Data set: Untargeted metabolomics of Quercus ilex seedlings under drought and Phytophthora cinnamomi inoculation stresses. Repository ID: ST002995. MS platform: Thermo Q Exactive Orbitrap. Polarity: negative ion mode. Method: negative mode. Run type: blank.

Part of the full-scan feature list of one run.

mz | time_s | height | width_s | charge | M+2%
181.917 | 796 | 7.8e5 | 2 | - | -
111.998 | 796 | 7.2e5 | 3 | - | -
203.799 | 796 | 7.1e5 | 1 | - | -
300.846 | 796 | 5.3e5 | 1 | - | -
222.915 | 796 | 5.1e5 | 5 | - | -
360.892 | 796 | 5.1e5 | 3 | - | -
211.918 | 796 | 5.0e5 | 3 | - | -
301.905 | 796 | 4.8e5 | 3 | - | -
198.888 | 796 | 4.0e5 | 3 | - | -
252.903 | 796 | 4.0e5 | 5 | - | -
209.022 | 796 | 3.4e5 | 2 | - | -
215.033 | 796 | 3.4e5 | 5 | - | -
91.460 | 796 | 3.1e5 | 5 | - | -
351.843 | 796 | 2.4e6 | 3 | - | -
135.894 | 796 | 2.4e6 | 3 | - | -
112.417 | 796 | 2.2e6 | 2 | - | -
274.887 | 796 | 7.3e5 | 4 | - | -
172.941 | 796 | 6.4e5 | 3 | - | -
94.990 | 796 | 3.9e5 | 5 | - | -
293.049 | 797 | 2.0e6 | 3 | - | -
305.049 | 797 | 1.3e6 | 4 | - | -
132.868 | 797 | 1.3e6 | 9 | - | -
134.865 | 797 | 7.5e5 | 10 | - | -
324.955 | 797 | 7.3e5 | 3 | - | -
171.012 | 797 | 5.4e5 | 4 | - | -
309.901 | 797 | 5.3e5 | 2 | - | -
225.366 | 797 | 4.1e5 | 4 | - | -
299.850 | 797 | 2.9e5 | 5 | - | -
366.909 | 797 | 2.4e5 | 3 | - | -
249.964 | 797 | 2.0e6 | 2 | 1 | -
264.934 | 797 | 1.4e6 | 2 | - | -
287.038 | 797 | 1.3e6 | 3 | - | -
330.921 | 797 | 1.2e6 | 3 | - | -
275.038 | 797 | 6.0e5 | 3 | - | -
368.919 | 797 | 5.7e5 | 2 | - | -
357.922 | 797 | 4.4e5 | 2 | - | -
186.865 | 797 | 3.4e5 | 4 | - | -
300.889 | 797 | 3.0e5 | 9 | - | -
384.935 | 797 | 3.1e6 | 2 | - | -
425.909 | 797 | 2.1e6 | 1 | - | -
